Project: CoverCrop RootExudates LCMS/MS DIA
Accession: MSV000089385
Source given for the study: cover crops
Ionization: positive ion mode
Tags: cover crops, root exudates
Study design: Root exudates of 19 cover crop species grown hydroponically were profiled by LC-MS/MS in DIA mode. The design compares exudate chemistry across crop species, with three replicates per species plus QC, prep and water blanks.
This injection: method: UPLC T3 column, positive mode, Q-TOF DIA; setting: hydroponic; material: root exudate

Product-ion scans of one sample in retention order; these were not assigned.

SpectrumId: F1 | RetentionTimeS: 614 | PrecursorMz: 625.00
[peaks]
615.3149  7
596.3862  7
595.3828  21
552.3594  14
551.3563  44
528.2666  5
527.2624  19
521.3092  4
509.3842  4
508.3338  27
507.3301  96
465.3104  4
464.3077  25
463.3038  100
420.2807  5
419.2773  21
389.3982  4
388.3948  16
371.1643  7
296.3318  4
291.2338  5
133.0867  6

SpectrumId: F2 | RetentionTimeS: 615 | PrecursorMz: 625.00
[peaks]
615.3155  6
596.3866  8
595.3826  25
567.3319  4
552.3602  17
551.3568  55
528.2667  4
527.2626  15
523.3052  4
509.3838  4
509.3352  4
508.3340  28
507.3304  100
464.3076  19
463.3040  78
420.2813  4
419.2774  16
388.3953  10
371.1643  7
291.2334  5
279.0946  4
133.0872  6

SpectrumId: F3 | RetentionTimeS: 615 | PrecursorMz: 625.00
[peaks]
615.3145  5
611.3562  4
596.3861  10
595.3826  33
567.3298  5
553.3621  4
552.3599  20
551.3563  65
527.2629  11
523.3038  4
509.3379  5
508.3337  27
507.5582  3
507.3302  100
464.3073  14
463.3037  56
419.2773  12
388.3949  6
371.1637  8
365.1472  3
291.2330  6
133.0867  6

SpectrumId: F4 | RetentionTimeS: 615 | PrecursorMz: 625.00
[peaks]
615.3154  5
611.3561  5
596.3856  15
595.3826  46
567.3305  6
553.3622  5
552.3595  23
551.3562  76
529.3745  4
527.2631  10
523.3032  4
509.3377  5
508.3336  27
507.5583  3
507.3302  100
464.3075  11
463.3038  43
419.2773  10
371.1638  10
365.1456  4
291.2338  7
133.0866  7

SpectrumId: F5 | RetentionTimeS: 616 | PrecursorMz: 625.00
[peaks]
615.3149  5
611.3562  7
597.3872  4
596.3864  20
595.3826  62
567.3302  7
553.3618  6
552.3596  27
551.3563  92
529.3751  4
527.2627  11
509.3370  5
508.3333  27
507.3302  100
464.3072  8
463.3035  34
419.2769  8
371.1634  15
365.1469  7
291.2333  8
177.1130  4
133.0872  9

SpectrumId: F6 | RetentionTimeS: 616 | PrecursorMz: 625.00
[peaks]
615.3162  5
611.3575  8
597.3897  5
596.3861  25
595.3831  78
573.4006  5
567.3306  7
553.3622  6
552.3595  30
551.3564  100
529.3756  5
527.2630  13
508.3332  24
507.3302  91
464.3080  7
463.3036  29
419.2769  7
371.1639  20
365.1463  9
291.2334  10
177.1129  5
133.0869  10

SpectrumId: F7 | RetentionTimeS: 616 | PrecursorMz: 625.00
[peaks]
611.3565  9
597.3888  6
596.3867  29
595.3828  93
590.4283  5
573.4006  6
567.3304  7
553.3625  6
552.3597  30
551.3566  100
529.3757  6
527.2630  16
508.3337  19
507.3302  70
464.3075  6
463.3035  25
419.2771  6
371.1638  24
365.1467  11
291.2330  11
177.1128  6
133.0869  12

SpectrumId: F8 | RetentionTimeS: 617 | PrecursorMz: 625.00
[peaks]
617.4264  5
611.3567  10
597.3893  7
596.3864  31
595.3829  100
590.4275  5
573.4016  7
567.3303  6
553.3628  6
552.3603  28
551.3567  95
528.2662  6
527.2632  21
508.3343  14
507.3305  55
464.3080  6
463.3031  22
371.1638  27
365.1468  13
291.2332  12
177.1131  7
133.0869  13

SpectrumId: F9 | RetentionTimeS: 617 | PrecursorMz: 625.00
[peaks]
617.4274  6
611.3566  10
597.3892  7
596.3864  32
595.3829  100
590.4288  5
573.4001  6
567.3303  5
552.3600  24
551.3565  80
528.2668  6
527.2631  22
508.3337  11
507.3299  43
463.3028  20
372.1672  6
371.1636  31
365.1469  15
291.2332  13
177.1126  7
133.0869  15
89.0604  6

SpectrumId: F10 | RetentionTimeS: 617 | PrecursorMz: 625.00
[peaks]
617.4263  7
611.3568  10
597.3888  7
596.3861  32
595.3828  100
573.4014  7
552.3593  20
551.3564  66
528.2664  7
527.2630  25
508.3331  11
507.3296  38
463.3018  17
372.1670  6
371.1636  34
365.1463  16
291.2328  14
279.0952  6
201.0474  5
177.1125  9
133.0865  17
89.0600  6

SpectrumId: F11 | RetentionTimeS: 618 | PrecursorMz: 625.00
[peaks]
617.4265  8
611.3568  10
597.3896  7
596.3867  32
595.3826  100
573.4009  7
552.3597  18
551.3562  61
528.2656  8
527.2632  29
508.3337  11
507.3291  42
463.2994  20
372.1673  8
371.1638  42
365.1469  20
340.3947  7
291.2333  16
279.0957  7
177.1130  10
133.0869  19
89.0601  7

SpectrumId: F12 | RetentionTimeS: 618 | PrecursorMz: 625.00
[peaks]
617.4260  9
611.3566  10
596.3861  32
595.3823  100
552.3590  18
551.3557  64
528.2670  9
527.2627  32
523.4003  9
508.3323  13
507.3280  47
463.2975  24
419.2743  12
372.1667  10
371.1636  54
365.1468  25
340.3943  24
291.2332  19
279.0952  9
177.1128  13
133.0866  24
89.0602  9

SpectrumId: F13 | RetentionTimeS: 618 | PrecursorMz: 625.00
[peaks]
596.3859  32
595.3826  100
552.3591  22
551.3555  75
527.2627  33
523.4003  15
508.3329  13
507.3272  54
485.2915  11
463.2948  30
441.2645  11
419.2728  21
372.1668  13
371.1641  72
365.1466  31
341.3985  13
340.3949  55
291.2333  23
279.0950  11
177.1130  16
133.0868  29
89.0604  11

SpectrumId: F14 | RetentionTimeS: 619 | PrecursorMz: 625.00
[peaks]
596.3855  33
595.3818  100
552.3582  23
551.3541  82
529.3169  14
527.2629  37
523.3992  21
508.3316  17
507.3248  64
485.2911  19
463.2919  39
441.2651  16
419.2722  30
372.1665  16
371.1635  89
365.1465  39
341.3979  22
340.3948  96
291.2330  26
279.0953  14
177.1122  17
133.0867  31

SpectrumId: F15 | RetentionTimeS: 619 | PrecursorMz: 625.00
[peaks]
596.3855  25
595.3817  86
552.3582  19
551.3542  73
527.2634  37
523.4004  16
507.3239  55
485.2902  21
463.3035  17
463.2825  23
441.2651  16
419.2749  29
372.1682  16
371.1636  88
365.1467  39
341.3980  22
340.3950  100
291.2339  22
279.0951  16
201.0471  15
177.1133  16
133.0865  30

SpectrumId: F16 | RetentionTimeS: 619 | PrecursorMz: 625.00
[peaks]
596.3853  26
595.3813  83
552.3580  20
551.3532  66
529.3159  17
527.2627  39
507.3217  55
487.2331  22
485.2905  22
463.2940  50
441.2641  17
419.2733  34
372.1671  17
371.1636  90
365.1469  41
341.3982  25
340.3951  100
291.2331  19
279.0955  17
201.0471  16
177.1129  14
133.0872  29

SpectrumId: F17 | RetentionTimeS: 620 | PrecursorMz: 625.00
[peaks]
596.3844  24
595.3804  79
552.3559  17
551.3521  66
529.3160  20
527.2634  38
507.3205  53
487.2336  32
485.2905  24
463.2966  60
441.2647  17
419.2751  33
385.2928  20
372.1670  18
371.1636  100
365.1467  42
341.3977  23
340.3947  91
291.2334  18
279.0949  22
201.0469  18
133.0870  27

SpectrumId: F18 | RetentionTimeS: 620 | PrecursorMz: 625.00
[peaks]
596.3848  21
595.3797  72
551.3513  61
529.3161  20
527.2634  33
507.3217  52
487.2333  45
485.2904  21
463.2979  69
443.2410  20
419.2763  29
385.2933  27
372.1669  17
371.1637  100
365.1462  44
341.3986  20
341.2677  19
340.3943  78
291.2337  17
279.0947  20
201.0476  18
133.0867  23

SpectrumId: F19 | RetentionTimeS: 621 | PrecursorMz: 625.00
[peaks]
596.3835  17
595.3794  59
554.4047  18
551.3524  48
527.2624  24
507.3250  67
503.2070  17
495.2931  18
487.2331  71
463.3007  77
443.2411  38
419.2774  23
385.2924  38
372.1667  18
371.1635  100
365.1458  41
341.2669  27
340.3942  59
279.0949  24
201.0462  19
133.0869  22
98.9623  21

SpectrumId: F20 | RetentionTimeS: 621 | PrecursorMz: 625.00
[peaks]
595.3798  50
554.4058  48
551.3517  53
527.2634  23
508.3337  19
507.3278  86
503.2062  22
487.2341  87
479.2643  27
463.3015  79
443.2417  43
403.2456  33
385.2934  51
376.3196  22
371.1637  100
365.1464  37
341.2675  31
340.3951  55
279.0953  27
201.0471  24
133.0867  23
98.9617  21

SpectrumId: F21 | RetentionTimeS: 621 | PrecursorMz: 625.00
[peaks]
595.3800  47
555.4088  27
554.4055  86
551.3528  60
508.3319  24
507.3279  99
503.2064  23
488.2367  19
487.2345  100
479.2634  40
463.3011  68
443.2411  38
403.2457  53
399.2723  29
385.2930  59
371.1633  86
365.1459  36
341.2671  29
340.3945  44
279.0952  29
201.0466  24
98.9620  23

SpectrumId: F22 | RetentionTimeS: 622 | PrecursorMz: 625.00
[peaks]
595.3788  37
555.4092  31
554.4061  100
552.3609  17
551.3546  58
508.3336  20
507.3292  83
503.2070  22
487.2357  82
479.2643  39
463.3025  53
443.2407  22
403.2462  58
399.2723  38
385.2934  63
371.1635  63
365.1464  25
341.2672  20
340.3944  28
279.0952  23
201.0472  20
98.9621  18

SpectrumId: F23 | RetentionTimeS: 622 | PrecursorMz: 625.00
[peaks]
595.3794  37
555.4093  33
554.4058  100
552.3592  17
551.3549  59
508.3323  17
507.3289  64
503.2064  16
487.2355  69
479.2640  37
463.3020  37
453.3570  20
403.2461  42
399.2727  45
385.2932  59
371.1638  43
365.1462  16
341.2660  15
340.3950  20
279.0952  19
201.0469  16
98.9622  15

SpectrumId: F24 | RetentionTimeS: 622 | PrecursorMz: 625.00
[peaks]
596.3854  16
595.3811  49
555.4085  33
554.4053  100
552.3583  18
551.3550  62
508.3329  14
507.3282  59
503.2072  15
487.2357  65
479.2635  34
463.3019  29
453.3576  24
403.2454  34
399.2734  45
385.2929  70
371.1634  40
341.2671  17
340.3942  16
279.0946  19
201.0467  16
98.9618  15

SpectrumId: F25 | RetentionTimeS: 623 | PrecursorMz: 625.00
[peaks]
596.3857  19
595.3819  64
555.4096  33
554.4066  100
552.3599  19
551.3558  68
507.3305  55
487.2350  61
479.2640  31
463.3033  26
453.3588  28
443.2993  27
419.2404  17
403.2458  22
399.2741  43
385.2931  81
371.1640  41
341.2678  18
279.0956  23
201.0472  20
186.1857  23
98.9623  17

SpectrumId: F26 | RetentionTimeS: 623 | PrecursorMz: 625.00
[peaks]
596.3858  25
595.3817  83
555.4089  30
554.4058  96
552.3598  23
551.3557  79
507.3294  64
487.2340  58
479.2637  31
463.3024  25
455.2417  31
453.3580  32
443.2994  75
399.2730  33
385.2932  100
371.1638  45
341.2672  23
279.0946  26
268.2646  27
201.0471  25
186.1860  58
98.9617  23

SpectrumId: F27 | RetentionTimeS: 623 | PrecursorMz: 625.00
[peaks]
596.3848  17
595.3810  54
555.4074  15
554.4058  46
551.3557  46
507.3289  35
487.2329  32
479.2648  14
463.3041  20
455.2417  40
453.3586  18
444.3029  23
443.2991  100
429.3199  29
419.2423  14
385.2934  64
371.1633  28
279.0940  18
268.2650  27
201.0479  16
186.1861  64
98.9621  17

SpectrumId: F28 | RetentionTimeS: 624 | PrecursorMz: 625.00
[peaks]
596.3839  9
595.3799  30
554.4055  16
551.3552  24
507.3283  19
495.2935  10
487.2328  15
463.3022  13
456.2454  10
455.2413  37
444.3032  23
443.2986  100
429.3194  29
385.2931  38
371.1634  17
355.2829  9
279.0942  12
268.2643  19
201.0465  12
186.1863  48
133.0871  11
98.9621  11

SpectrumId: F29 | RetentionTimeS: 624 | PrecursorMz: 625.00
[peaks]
595.3807  21
554.4053  7
551.3541  18
507.3276  13
495.2926  10
487.2339  9
463.3018  10
456.2449  9
455.2411  34
444.3022  21
443.2988  100
430.3228  7
429.3190  30
385.2932  30
371.1638  13
355.2824  8
279.0946  10
268.2641  14
201.0470  9
186.1859  33
133.0871  10
98.9619  9

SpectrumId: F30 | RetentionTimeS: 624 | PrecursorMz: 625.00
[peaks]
595.3810  17
551.3539  16
529.3000  8
507.3279  11
495.2924  10
487.3241  9
473.3445  7
463.3034  11
456.2439  8
455.2408  33
444.3026  22
443.2986  100
430.3227  9
429.3192  37
385.2932  31
371.1632  11
279.0938  9
268.2642  10
201.0465  9
186.1859  25
133.0868  8
98.9617  10

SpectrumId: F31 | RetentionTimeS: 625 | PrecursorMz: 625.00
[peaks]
595.3794  20
551.3539  16
529.2982  10
507.3291  13
507.2898  10
505.2922  9
495.2940  12
487.3241  23
473.3448  15
463.3018  11
455.2411  31
444.3018  21
443.2992  100
430.3221  11
429.3188  48
385.2925  34
371.1639  12
279.0944  12
201.0470  11
186.1856  16
133.0863  9
98.9622  11

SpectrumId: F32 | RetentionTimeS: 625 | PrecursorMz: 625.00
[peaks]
595.3778  25
551.3550  20
551.3156  13
529.2981  16
507.3282  22
505.2909  21
495.2923  15
488.3269  16
487.3250  72
473.3444  35
463.3016  13
455.2408  28
444.3022  22
443.2991  100
430.3226  17
429.3188  71
385.2929  49
371.1640  15
279.0938  17
201.0470  16
133.0875  16
98.9620  17

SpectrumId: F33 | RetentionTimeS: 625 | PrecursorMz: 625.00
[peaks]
595.3796  22
551.3554  20
529.2985  14
517.3710  11
507.3286  19
505.2920  24
488.3279  25
487.3248  100
474.3490  11
473.3452  42
455.2416  16
444.3064  11
443.3010  52
430.3231  15
429.3189  65
395.1841  13
385.2928  37
371.1637  12
279.0948  20
201.0473  16
133.0874  13
98.9620  15

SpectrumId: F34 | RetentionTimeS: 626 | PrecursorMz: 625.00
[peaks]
595.3822  15
551.3540  17
529.2957  9
517.3706  15
511.3995  11
507.3293  13
505.2907  16
488.3282  23
487.3246  100
474.3489  10
473.3449  37
455.2401  9
443.3030  20
430.3225  10
429.3188  53
395.1854  17
385.2922  23
309.2054  11
279.0948  13
201.0475  12
133.0872  10
98.9616  12

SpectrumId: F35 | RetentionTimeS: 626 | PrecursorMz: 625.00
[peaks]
595.3801  15
551.3535  18
531.3508  17
517.3716  22
511.3995  18
507.3296  11
505.2917  14
488.3287  25
487.3250  100
474.3488  9
473.3450  41
455.2411  12
443.3076  12
430.3235  13
429.3189  56
395.1840  24
385.2927  21
309.2056  17
279.0943  14
201.0474  13
133.0870  10
98.9621  13

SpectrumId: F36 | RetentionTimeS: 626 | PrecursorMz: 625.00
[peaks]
595.3818  19
561.3983  17
551.3571  18
531.3525  41
517.3718  34
511.4012  22
505.2919  15
488.3288  23
487.3255  100
473.3458  49
464.3364  13
455.2419  24
430.3236  17
429.3198  71
395.1848  40
385.2930  20
309.2058  21
297.2398  16
279.0946  19
201.0470  16
133.0882  13
98.9618  15

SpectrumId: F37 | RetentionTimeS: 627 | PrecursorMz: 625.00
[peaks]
595.3810  26
561.3973  33
551.3546  21
532.3542  23
531.3522  100
517.3716  53
511.4000  30
488.3291  24
487.3249  99
473.3458  75
464.3370  23
455.2416  52
430.3220  20
429.3193  94
425.2151  28
395.1847  69
385.2935  25
309.2068  33
297.2404  30
279.0941  23
201.0469  22
98.9620  21

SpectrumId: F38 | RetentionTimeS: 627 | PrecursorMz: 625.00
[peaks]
595.3821  16
561.3981  29
532.3553  29
531.3510  100
517.3708  42
511.3995  14
487.3257  39
487.2675  15
474.3491  16
473.3458  60
464.3364  15
455.2417  56
429.3195  64
425.2156  57
395.1846  65
389.1681  15
385.2930  16
309.2058  23
297.2405  26
279.0938  19
201.0475  18
98.9621  17

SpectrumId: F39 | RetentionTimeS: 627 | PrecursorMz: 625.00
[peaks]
605.4237  14
575.3784  18
561.3974  26
532.3550  24
531.3518  91
517.3713  36
487.3251  14
487.2682  15
474.3496  14
473.3455  52
456.2437  14
455.2417  59
429.3195  48
426.2189  21
425.2157  100
395.1845  58
389.1680  14
365.1942  24
309.2064  14
297.2411  21
279.0957  15
201.0478  15

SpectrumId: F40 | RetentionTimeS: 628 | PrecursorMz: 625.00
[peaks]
605.4226  9
575.3773  17
561.3974  14
532.3541  11
531.3514  42
517.3711  21
487.2675  8
474.3489  7
473.3448  28
456.2451  10
455.2412  38
429.3190  22
426.2185  21
425.2150  100
395.1846  35
389.1678  8
365.1940  23
355.2829  6
297.2396  10
279.0949  9
201.0469  7
98.9618  7

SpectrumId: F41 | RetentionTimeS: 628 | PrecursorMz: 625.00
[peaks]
605.4230  8
576.3814  6
575.3778  19
561.3978  10
532.3544  6
531.3514  21
517.3713  15
487.2704  4
473.3453  18
456.2453  8
455.2413  31
429.3194  13
426.2187  20
425.2153  100
395.1846  24
389.1682  6
365.1940  22
281.1365  4
279.0942  6
201.0471  6
133.0869  4
98.9623  5

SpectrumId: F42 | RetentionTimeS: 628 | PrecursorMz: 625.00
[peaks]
605.4230  6
597.3592  4
576.3818  6
575.3790  21
561.3988  9
531.3528  10
517.3716  14
473.3458  14
456.2454  9
455.2417  33
429.3194  9
426.2191  21
425.2158  100
395.1852  21
389.1681  5
366.1975  4
365.1945  22
341.2677  4
281.1376  5
279.0945  5
201.0471  5
98.9623  4

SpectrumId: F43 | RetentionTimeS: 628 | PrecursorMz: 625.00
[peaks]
619.4058  7
605.4230  7
597.3591  5
576.3820  6
575.3787  22
561.3986  11
531.3525  5
517.3717  14
473.3456  13
456.2457  11
455.2418  41
429.3197  9
426.2194  20
425.2159  100
395.1852  22
389.1679  6
365.1945  20
341.2672  9
281.1382  5
279.0953  5
201.0478  5
133.0882  5

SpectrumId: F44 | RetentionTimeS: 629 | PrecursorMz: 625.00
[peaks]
619.4054  14
605.4224  10
597.3583  5
576.3828  7
575.3787  24
561.3977  14
517.3719  17
473.3460  15
464.3734  6
456.2451  17
455.2419  67
429.3200  11
426.2196  20
425.2160  100
395.1852  27
389.1689  7
365.1947  21
341.2672  21
279.0953  7
201.0472  6
133.0872  5
98.9623  6

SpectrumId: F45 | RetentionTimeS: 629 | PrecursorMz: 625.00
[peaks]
619.4044  24
605.4233  15
576.3817  7
575.3783  21
561.3986  20
517.3710  20
473.3453  16
464.3736  8
456.2448  24
455.2414  100
429.3192  14
426.2193  16
425.2155  77
395.1843  35
389.1678  9
365.1940  18
342.2701  8
341.2670  43
279.0952  10
201.0472  9
133.0869  7
98.9620  8

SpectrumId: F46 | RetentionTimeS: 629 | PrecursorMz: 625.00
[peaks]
620.4068  9
619.4047  28
605.4229  17
575.3790  13
561.3979  20
535.3260  8
517.3711  20
473.3452  16
456.2450  25
455.2416  100
429.3191  14
426.2187  8
425.2157  41
395.1844  32
389.1679  8
376.3195  8
365.1947  9
342.2704  11
341.2672  54
279.0951  11
201.0470  10
98.9623  10

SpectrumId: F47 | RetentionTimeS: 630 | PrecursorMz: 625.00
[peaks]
619.4047  24
605.4243  17
561.3978  19
535.3259  10
517.3721  20
473.3457  16
456.2447  25
455.2414  100
429.3188  15
425.2159  19
395.1845  32
389.1680  9
385.2928  9
376.3195  12
342.2708  11
341.2671  62
311.2522  8
292.2645  8
279.0946  12
201.0475  12
133.0869  8
98.9619  10

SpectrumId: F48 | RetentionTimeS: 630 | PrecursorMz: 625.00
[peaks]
619.4045  22
605.4237  21
561.3983  23
517.3710  20
491.2999  11
473.3448  19
456.2442  27
455.2411  100
429.3199  18
395.1849  36
385.2930  19
376.3193  21
355.2820  10
342.2707  13
341.2670  71
311.2522  12
304.2648  9
292.2644  11
279.0942  16
201.0473  15
133.0871  11
98.9624  15

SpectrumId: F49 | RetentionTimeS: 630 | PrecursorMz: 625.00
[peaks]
619.4059  14
605.4243  23
561.3972  24
517.3723  21
511.4004  28
491.2998  17
473.3455  21
456.2448  25
455.2417  100
429.3192  21
395.1845  36
385.2927  44
376.3189  38
355.2836  15
342.2712  12
341.2674  58
311.2547  14
304.2649  12
292.2643  14
279.0945  23
201.0467  20
98.9622  19

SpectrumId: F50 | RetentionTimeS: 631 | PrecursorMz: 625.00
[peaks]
605.4233  26
561.3972  25
517.3726  24
512.4048  22
511.4009  70
491.2983  22
473.3459  26
456.2452  25
455.2416  98
429.3190  30
395.1848  39
386.2965  22
385.2933  100
376.3193  66
355.2821  22
341.2670  45
311.2531  18
304.2641  16
292.2636  15
279.0946  29
201.0469  27
98.9616  23

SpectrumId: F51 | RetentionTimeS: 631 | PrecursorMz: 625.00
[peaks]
605.4234  14
561.3972  13
531.2594  11
517.3721  14
512.4032  22
511.4004  65
491.3009  15
473.3449  16
455.2414  50
429.3184  23
395.1841  18
386.2966  21
385.2930  100
377.3221  11
376.3192  49
355.2827  17
341.2666  18
311.2527  12
292.2650  11
279.0948  16
201.0467  15
98.9619  16

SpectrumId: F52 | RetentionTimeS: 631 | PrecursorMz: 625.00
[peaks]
605.4255  8
531.2593  12
517.3716  9
512.4042  15
511.4007  52
503.3346  9
491.2989  9
473.3452  9
455.2418  32
429.3201  24
395.1844  10
386.2973  21
385.2933  100
376.3199  33
355.2825  13
341.2678  10
311.2533  8
304.2644  8
288.1764  8
279.0945  13
201.0480  11
98.9620  11

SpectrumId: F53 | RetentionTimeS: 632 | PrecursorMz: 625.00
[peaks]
531.2599  15
512.4044  13
511.4001  40
503.3335  8
473.3435  8
455.2412  28
430.3228  8
429.3190  34
395.1842  6
386.2965  21
385.2932  100
385.1797  7
376.3194  25
355.2835  14
341.2675  8
311.2516  8
304.2644  7
292.2642  7
288.1765  7
279.0949  11
201.0471  11
98.9619  10

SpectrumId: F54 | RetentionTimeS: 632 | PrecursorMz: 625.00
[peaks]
531.2595  18
512.4036  10
511.4002  31
473.3446  10
456.2456  7
455.2424  30
447.2733  7
430.3227  12
429.3196  57
386.2961  20
385.2935  100
385.1797  7
376.3195  18
355.2833  15
341.2679  8
311.2520  7
304.2639  8
297.2398  7
292.2638  8
279.0948  12
201.0473  13
98.9620  11

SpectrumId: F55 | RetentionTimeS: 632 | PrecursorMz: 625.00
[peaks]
531.2601  27
511.4008  21
473.3438  16
456.2455  8
455.2411  37
447.2741  8
431.2439  9
430.3228  23
429.3196  100
386.2962  19
385.2931  88
385.1802  9
376.3194  13
355.2828  18
311.2516  9
304.2639  9
297.2405  10
292.2650  10
279.0945  14
268.2072  12
201.0476  14
98.9619  13

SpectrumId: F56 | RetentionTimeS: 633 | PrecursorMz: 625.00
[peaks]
531.2583  22
517.3713  6
511.3991  7
473.3446  18
455.2412  23
447.2724  6
431.2413  7
430.3232  21
429.3191  100
386.2961  8
385.2929  39
385.1791  7
355.2830  13
311.2519  6
304.2642  6
297.2404  7
292.2639  7
279.0941  9
268.2066  14
201.0473  9
182.0974  6
98.9623  9

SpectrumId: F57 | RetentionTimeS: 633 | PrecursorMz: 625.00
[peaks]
547.2331  5
531.2589  21
517.3701  6
474.3489  7
473.3450  26
455.2408  16
431.2416  6
430.3230  23
429.3195  100
385.2932  19
385.1788  6
355.2827  11
311.2520  6
304.2631  5
297.2404  6
292.2639  6
279.0938  8
268.2067  18
219.1782  5
201.0472  8
182.0969  8
98.9623  8

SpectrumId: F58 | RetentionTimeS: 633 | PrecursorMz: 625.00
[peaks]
547.2323  6
532.2631  6
531.2596  25
517.3708  10
474.3496  10
473.3451  44
455.2413  17
431.2420  7
430.3225  22
429.3195  100
385.2928  10
385.1794  6
355.2831  9
311.2518  5
304.2643  5
297.2405  7
292.2647  6
279.0944  9
268.2067  23
201.0471  8
182.0970  8
98.9618  7

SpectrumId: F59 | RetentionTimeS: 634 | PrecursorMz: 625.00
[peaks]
547.2322  8
543.2955  6
532.2616  7
531.2590  32
517.3715  18
474.3490  17
473.3457  72
455.2415  20
431.2415  8
430.3227  22
429.3195  100
385.2926  7
385.1788  8
355.2830  11
304.2646  7
297.2405  7
292.2643  6
279.0948  9
268.2069  24
201.0473  9
182.0968  11
98.9620  9

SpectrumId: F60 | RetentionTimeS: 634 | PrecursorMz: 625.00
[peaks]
561.3981  11
547.2310  10
532.2608  8
531.2585  41
518.3737  9
517.3715  36
474.3488  25
473.3453  100
455.2413  25
431.2407  8
430.3227  19
429.3192  86
385.1786  9
355.2821  12
304.2644  8
292.2641  8
279.0942  12
268.2068  20
201.0469  10
182.0970  9
133.0873  8
98.9619  10

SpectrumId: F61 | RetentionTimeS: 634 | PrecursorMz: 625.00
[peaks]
605.4242  9
561.3976  21
547.2347  11
532.2629  9
531.2590  41
518.3757  14
517.3722  53
474.3491  23
473.3460  100
455.2424  25
430.3233  13
429.3194  56
399.3100  8
385.1799  10
355.2828  12
304.2646  7
292.2651  7
279.0948  11
268.2065  12
201.0479  10
133.0856  7
98.9620  9

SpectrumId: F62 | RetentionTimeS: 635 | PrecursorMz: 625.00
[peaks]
605.4249  20
562.4020  12
561.3981  40
547.2332  13
532.2635  11
531.2592  50
518.3756  21
517.3723  82
474.3491  22
473.3460  100
455.2412  29
430.3229  10
429.3194  44
399.3088  8
385.1801  11
355.2830  15
292.2644  8
279.0950  13
268.2073  8
201.0468  12
133.0872  11
98.9619  11

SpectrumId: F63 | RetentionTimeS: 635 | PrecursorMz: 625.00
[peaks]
606.4271  11
605.4244  35
562.4008  20
561.3980  67
547.2319  13
532.2627  12
531.2595  55
518.3757  27
517.3719  100
474.3488  19
473.3459  76
455.2418  32
430.3235  9
429.3195  38
385.1786  13
355.2826  17
304.2642  9
279.0942  13
256.2640  9
201.0473  11
133.0864  13
98.9621  13
